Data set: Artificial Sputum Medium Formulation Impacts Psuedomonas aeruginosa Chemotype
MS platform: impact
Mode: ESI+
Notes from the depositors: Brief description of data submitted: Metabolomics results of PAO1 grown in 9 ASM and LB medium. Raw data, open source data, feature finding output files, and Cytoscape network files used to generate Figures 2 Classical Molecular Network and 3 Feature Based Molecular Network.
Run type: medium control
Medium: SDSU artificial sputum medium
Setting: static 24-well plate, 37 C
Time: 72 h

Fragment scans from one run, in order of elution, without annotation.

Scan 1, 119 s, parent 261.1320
m/z           Relative [%]
96.9233       2
98.9752       100
99.9772       3
100.9743      2
116.9866      17
122.0212      2
140.0010      5
142.9976      2
158.9966      17
160.9906      3
169.0174      2
177.0056      2
200.0220      2
261.1299      4

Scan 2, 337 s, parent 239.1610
m/z           Relative [%]
98.9753       100
114.9969      3
116.9860      18
138.1003      3
139.9998      4
144.9528      3
147.0031      3
149.0412      4
152.0447      4
155.9735      5
158.9948      11
160.9638      3
167.0703      4
193.0130      3

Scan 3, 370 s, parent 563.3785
m/z           Relative [%]
91.0587       3
149.0603      2
156.0779      2
197.0806      2
228.1249      2
241.0727      2
320.1888      2
340.9413      2
364.6770      2
369.1947      2
421.2081      2
437.4449      2
441.0248      2
563.3762      100

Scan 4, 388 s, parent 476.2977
m/z           Relative [%]
121.1030      7
133.0851      7
185.1360      7
197.1293      7
208.0407      7
256.2086      7
296.2938      100
297.3050      11
325.1778      6
355.9991      7
363.1711      14
407.7558      7
446.7703      7
476.2951      94

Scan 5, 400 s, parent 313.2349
m/z           Relative [%]
71.0873       5
91.0555       4
110.0723      4
112.0501      4
124.1206      5
127.0704      4
134.0675      5
163.0759      4
177.0478      4
187.2243      4
193.1049      4
255.0511      4
279.1454      5
313.2358      100

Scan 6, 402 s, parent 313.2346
m/z           Relative [%]
97.0985       6
107.0852      6
109.1016      6
175.0510      6
185.0096      5
190.9974      5
210.0185      5
212.0771      6
212.1020      8
235.1671      5
241.0968      5
259.1706      6
311.2157      5
313.2332      100

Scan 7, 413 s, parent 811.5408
m/z           Relative [%]
86.0970       3
125.0006      3
184.0726      54
184.0968      3
185.0792      6
207.9959      2
235.1140      2
244.9501      2
331.0263      3
540.1560      3
551.2144      2
605.0153      2
635.6845      3
811.5371      100

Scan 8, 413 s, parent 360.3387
m/z           Relative [%]
152.0039      4
170.9984      4
184.2061      22
185.2081      7
186.2189      8
196.1096      4
210.0731      5
264.2721      5
323.0716      4
324.3654      59
324.7093      5
325.3690      13
358.3705      5
360.3384      100

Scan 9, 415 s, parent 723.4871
m/z           Relative [%]
86.0939       1
138.0541      1
184.0740      2
194.1042      1
260.1499      1
268.1016      1
326.3773      2
429.1477      1
472.5000      1
504.8088      1
542.4865      1
666.4913      2
721.3124      1
723.4877      100

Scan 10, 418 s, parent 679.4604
m/z           Relative [%]
86.0941       1
89.0597       1
146.9840      1
252.0575      1
264.2696      1
266.0383      1
295.1529      1
305.0998      1
358.2361      1
365.1405      1
411.8253      1
421.2378      1
475.0179      1
679.4590      100

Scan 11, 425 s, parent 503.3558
m/z           Relative [%]
72.0825       1
91.0536       1
410.3052      2
411.3116      1
503.3561      100

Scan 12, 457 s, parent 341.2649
m/z           Relative [%]
76.0765       8
95.0833       5
165.0526      9
182.1875      5
210.0770      7
221.2276      5
226.0798      5
227.1156      5
240.2304      6
241.2366      6
283.1078      7
299.1997      8
303.2657      6
341.2672      100

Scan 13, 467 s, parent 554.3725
m/z           Relative [%]
95.0831       5
129.0675      4
216.1382      4
232.0602      5
248.0721      4
276.1650      5
303.1968      5
308.1316      5
327.2043      4
368.1609      5
386.7932      4
469.3446      6
497.2105      4
554.3691      100

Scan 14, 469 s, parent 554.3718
m/z           Relative [%]
80.0514       4
89.0597       3
136.0767      3
175.1509      3
287.9015      3
309.1331      4
311.1432      4
336.0004      3
338.1013      4
341.2611      3
374.1029      3
425.0254      5
530.3580      4
554.3707      100

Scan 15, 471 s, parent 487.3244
m/z           Relative [%]
123.0809      5
184.0718      9
193.0875      5
227.1724      6
230.1387      6
249.1842      6
275.0991      6
319.1054      5
331.1265      6
347.2258      6
373.1413      5
416.3105      8
431.3292      6
487.3264      100

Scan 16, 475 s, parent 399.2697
m/z           Relative [%]
80.9484       5
99.0819       4
111.0406      4
117.9976      4
169.0278      5
193.1532      5
198.0762      5
224.2091      4
295.1917      6
297.2475      5
311.2856      5
319.1937      10
339.2253      4
399.2723      100

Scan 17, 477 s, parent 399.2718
m/z           Relative [%]
130.0887      5
150.1424      3
153.1338      4
184.0739      4
200.0354      3
252.2052      3
283.2648      6
285.2602      3
295.1993      3
311.2897      3
313.2075      3
354.2692      2
357.1486      2
399.2709      100

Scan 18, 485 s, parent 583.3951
m/z           Relative [%]
131.0838      3
149.0680      3
206.0608      4
302.9119      3
305.2068      3
311.2946      4
337.1628      5
397.3639      3
434.3195      3
509.3360      3
525.8992      10
534.5211      3
543.9044      3
583.3906      100

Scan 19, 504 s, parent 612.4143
m/z           Relative [%]
136.0378      3
163.1460      3
181.0780      3
184.0758      4
230.0859      3
255.1213      5
282.1468      3
369.2161      3
415.3564      3
461.3690      3
471.1866      4
541.8845      4
603.6919      3
612.4155      100

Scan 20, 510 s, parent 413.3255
m/z           Relative [%]
91.0558       5
96.0884       4
134.0949      4
136.0215      5
186.9925      7
193.1226      5
267.2570      4
300.2008      6
320.2581      14
333.1322      4
357.2957      4
366.1913      5
396.4202      5
413.3238      100

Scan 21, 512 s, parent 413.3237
m/z           Relative [%]
69.0698       6
91.0534       9
99.0427       6
111.0424      5
140.0704      6
157.0846      7
184.0725      7
202.0872      6
273.1104      5
320.2554      14
321.2664      8
371.1627      16
372.1611      8
413.3250      100

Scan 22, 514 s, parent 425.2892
m/z           Relative [%]
127.1180      9
133.0868      5
139.1217      6
149.0244      16
152.9760      6
189.0181      6
193.0768      6
217.0979      7
220.0701      5
291.2332      6
308.1208      5
377.2906      8
423.1643      6
425.2877      100

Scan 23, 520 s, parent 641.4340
m/z           Relative [%]
137.0941      9
235.1284      6
246.9527      6
255.2270      7
258.9327      6
283.2648      19
288.1977      6
311.3016      8
313.2030      6
339.1470      7
370.3058      6
441.3888      9
506.3424      8
641.4366      100

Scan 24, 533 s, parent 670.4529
m/z           Relative [%]
163.1360      3
165.0661      4
167.1071      3
211.0920      3
265.1843      3
265.2712      3
283.2637      4
311.2930      3
312.2982      6
388.2437      3
389.2472      5
668.6140      3
668.9457      3
670.4575      100

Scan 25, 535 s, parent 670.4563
m/z           Relative [%]
101.0691      6
115.0795      10
127.0757      5
131.1146      6
186.1225      6
264.2679      9
283.2576      14
299.2318      7
471.2276      7
474.1812      9
505.3367      6
622.3810      6
668.6190      10
670.4541      100

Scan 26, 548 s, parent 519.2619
m/z           Relative [%]
97.0661       4
154.0918      5
171.1011      4
173.1170      4
197.1141      5
203.1806      5
210.9162      5
217.1070      4
355.1569      5
376.8941      4
406.2282      4
484.4907      4
514.5722      4
519.2589      100

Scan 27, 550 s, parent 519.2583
m/z           Relative [%]
89.9654       5
119.0826      5
120.0810      8
123.0477      7
213.1583      5
219.0970      4
232.0557      4
289.1420      4
353.1615      5
368.2094      5
419.2448      4
516.8780      6
517.3785      4
519.2607      100

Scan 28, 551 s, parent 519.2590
m/z           Relative [%]
139.1158      10
169.0889      5
233.0689      5
236.0898      4
268.2616      4
291.1232      5
298.3452      4
333.2810      4
364.1802      5
381.2981      9
459.3318      5
481.2499      10
517.3837      6
519.2610      100

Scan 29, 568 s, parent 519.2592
m/z           Relative [%]
99.0851       3
210.1147      2
227.1155      3
232.0580      4
270.3363      3
275.1668      2
297.0929      2
311.1445      3
361.1486      4
363.1780      4
364.1738      5
517.3646      3
517.4133      3
519.2625      100

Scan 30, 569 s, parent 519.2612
m/z           Relative [%]
151.0774      2
177.0853      2
181.1623      2
203.1086      2
210.0850      2
275.0726      2
311.1376      2
339.1557      3
364.1785      3
365.1762      2
402.2490      2
420.2477      3
463.2811      2
519.2610      100

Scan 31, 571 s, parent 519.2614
m/z           Relative [%]
80.9525       2
116.0697      2
161.0037      2
210.0787      4
210.1167      2
288.1920      2
309.3242      2
311.1875      3
337.1175      2
353.1765      2
406.3297      2
425.1780      2
517.3698      3
519.2620      100

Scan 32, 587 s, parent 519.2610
m/z           Relative [%]
123.0456      2
139.0360      3
159.0617      2
184.8875      2
299.3112      2
308.1103      2
338.3010      2
363.1723      5
390.2495      2
417.3419      2
432.3259      3
463.2925      3
517.3718      3
519.2609      100

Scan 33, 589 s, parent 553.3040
m/z           Relative [%]
153.0596      3
236.1290      3
254.1410      2
264.2669      4
298.3401      2
327.2533      3
363.1744      3
391.2839      7
392.2872      4
419.2379      2
550.6323      7
551.4037      3
551.6311      45
553.3041      100

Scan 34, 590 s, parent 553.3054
m/z           Relative [%]
83.0896       5
122.0646      5
236.1316      5
239.1257      4
264.2695      6
265.2682      7
307.1071      7
363.1753      5
391.2828      13
392.2870      6
419.2376      5
550.6315      13
551.6306      100
553.3062      52

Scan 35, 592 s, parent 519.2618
m/z           Relative [%]
118.0900      2
130.0855      1
132.1007      1
149.0239      2
160.0761      2
302.2360      2
307.1090      2
361.1913      2
363.1700      3
364.1801      2
473.3251      2
487.2883      2
517.3838      4
519.2617      100

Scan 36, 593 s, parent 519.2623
m/z           Relative [%]
221.1153      1
251.0428      2
298.3460      3
307.1082      3
325.1806      1
363.1759      4
364.1758      2
419.2339      3
420.2391      4
457.3891      1
463.3076      1
517.3603      2
517.4254      2
519.2600      100

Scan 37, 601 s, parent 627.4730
m/z           Relative [%]
102.0548      3
196.1320      3
233.1892      14
234.1914      4
308.2575      100
309.2590      15
310.2645      3
377.2794      38
378.2818      9
379.2940      2
525.8969      8
526.9056      2
543.9135      2
627.4721      34

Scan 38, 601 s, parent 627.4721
m/z           Relative [%]
102.0549      7
196.1331      2
233.1901      7
234.1931      2
308.2567      100
309.2601      18
310.2626      2
377.2785      38
378.2830      8
379.2871      2
515.3483      2
525.8958      6
526.9016      2
627.4728      30

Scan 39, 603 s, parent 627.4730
m/z           Relative [%]
72.0889       3
233.1885      20
234.1949      3
308.2004      3
308.2583      100
309.2625      28
377.2802      43
378.2838      8
525.9000      10
526.8922      11
543.9052      6
544.9066      8
562.9142      5
627.4713      29

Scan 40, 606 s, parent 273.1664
m/z           Relative [%]
95.0847       7
111.0438      6
144.9927      10
149.0951      6
160.0721      5
173.1024      6
185.1231      7
230.1411      6
232.0604      15
233.0710      6
239.1597      5
273.1681      100

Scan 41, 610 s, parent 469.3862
m/z           Relative [%]
101.0724      2
123.0414      2
133.0993      2
137.0955      2
142.9411      2
181.0841      2
209.0752      2
211.0809      1
242.2130      2
322.1212      2
427.2050      6
467.3772      2
467.5337      1
469.3860      100

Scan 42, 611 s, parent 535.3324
m/z           Relative [%]
251.0469      19
282.2791      12
299.3076      6
307.1093      52
308.1124      13
363.1724      100
364.1768      26
365.1853      5
419.2344      52
420.2377      8
441.2188      11
475.2978      9
497.2805      62
498.2878      9

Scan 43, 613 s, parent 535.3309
m/z           Relative [%]
251.0467      14
282.2789      9
299.3064      4
307.1085      41
308.1114      6
363.1716      100
364.1747      20
419.2345      32
420.2392      10
441.2167      5
457.3542      4
475.2977      12
497.2794      32
498.2829      7

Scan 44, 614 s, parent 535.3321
m/z           Relative [%]
251.0463      18
281.2946      5
282.2779      12
299.3071      6
307.1101      47
308.1122      6
363.1721      100
364.1751      19
365.1820      4
419.2333      30
420.2387      6
457.3477      7
475.2988      8
497.2796      33

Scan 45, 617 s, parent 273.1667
m/z           Relative [%]
134.0658      5
135.1175      5
175.0655      4
202.1006      5
213.0526      7
231.1957      5
232.0654      5
240.1543      5
256.2643      5
273.1664      100

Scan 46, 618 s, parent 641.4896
m/z           Relative [%]
102.0551      42
103.0584      6
159.1272      5
166.0814      6
166.0940      5
177.1273      9
233.1892      100
234.1945      20
264.1223      9
334.2395      18
391.2923      21
392.3007      8
561.3747      4
641.4949      29

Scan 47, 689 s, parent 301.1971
m/z           Relative [%]
100.0816      6
117.0693      6
123.0814      8
147.0927      5
162.1021      6
301.1975      100

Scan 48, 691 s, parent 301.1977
m/z           Relative [%]
100.0762      6
118.0746      6
131.0838      9
161.0934      7
255.1538      8
301.1980      100

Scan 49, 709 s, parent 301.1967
m/z           Relative [%]
87.0081       6
91.0511       5
156.0914      6
240.2332      9
255.1564      5
256.1580      5
257.9452      5
301.1977      100

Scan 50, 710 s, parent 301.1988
m/z           Relative [%]
107.0837      6
123.1189      5
183.1767      5
212.2144      6
243.1521      6
258.2182      6
259.1271      5
301.1984      100

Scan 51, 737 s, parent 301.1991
m/z           Relative [%]
117.0694      5
157.0898      11
215.1261      7
244.0863      6
301.1991      100

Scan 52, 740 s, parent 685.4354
m/z           Relative [%]
83.0108       5
101.0709      5
108.0530      5
123.0393      7
207.1017      5
217.1042      4
237.1405      5
322.2111      6
327.0702      5
337.1256      4
348.2262      5
629.3599      5
647.9788      4
685.4389      100

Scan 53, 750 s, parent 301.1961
m/z           Relative [%]
123.0573      6
159.1108      6
168.0742      7
219.0004      7
231.1127      11
240.2307      13
299.3480      6
301.1971      100

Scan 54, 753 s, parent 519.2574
m/z           Relative [%]
123.0392      3
196.1036      2
221.1186      2
232.0606      7
254.0421      11
260.1505      2
261.1039      2
270.0181      2
289.0753      2
485.1020      3
517.2224      3
517.3594      4
517.4363      2
519.2572      100

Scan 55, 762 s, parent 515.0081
m/z           Relative [%]
104.9920      59
105.9959      2
186.9945      100
187.9980      4
210.0497      2
268.9980      48
270.0009      4

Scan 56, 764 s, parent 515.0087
m/z           Relative [%]
104.9924      62
105.9970      1
186.9947      100
187.9991      5
210.0512      1
268.9981      46
270.0029      2

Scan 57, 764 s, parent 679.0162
m/z           Relative [%]
104.9928      12
186.9949      52
188.0004      2
210.0503      2
268.9980      100
270.0020      9
271.0042      2
351.0034      6
433.0070      11
434.0092      1
515.0069      1

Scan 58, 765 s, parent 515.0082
m/z           Relative [%]
104.9922      68
186.9947      100
187.9992      6
188.9993      1
210.0493      1
268.9982      41
270.0024      5

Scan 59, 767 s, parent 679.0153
m/z           Relative [%]
104.9925      10
186.9946      50
187.9979      3
268.9980      100
270.0015      4
271.0004      1
351.0035      5
433.0052      13

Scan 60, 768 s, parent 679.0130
m/z           Relative [%]
104.9923      8
186.9941      42
187.9976      2
228.9824      2
244.9522      2
268.9970      100
270.0022      9
350.9998      5
433.0023      11
434.0102      2
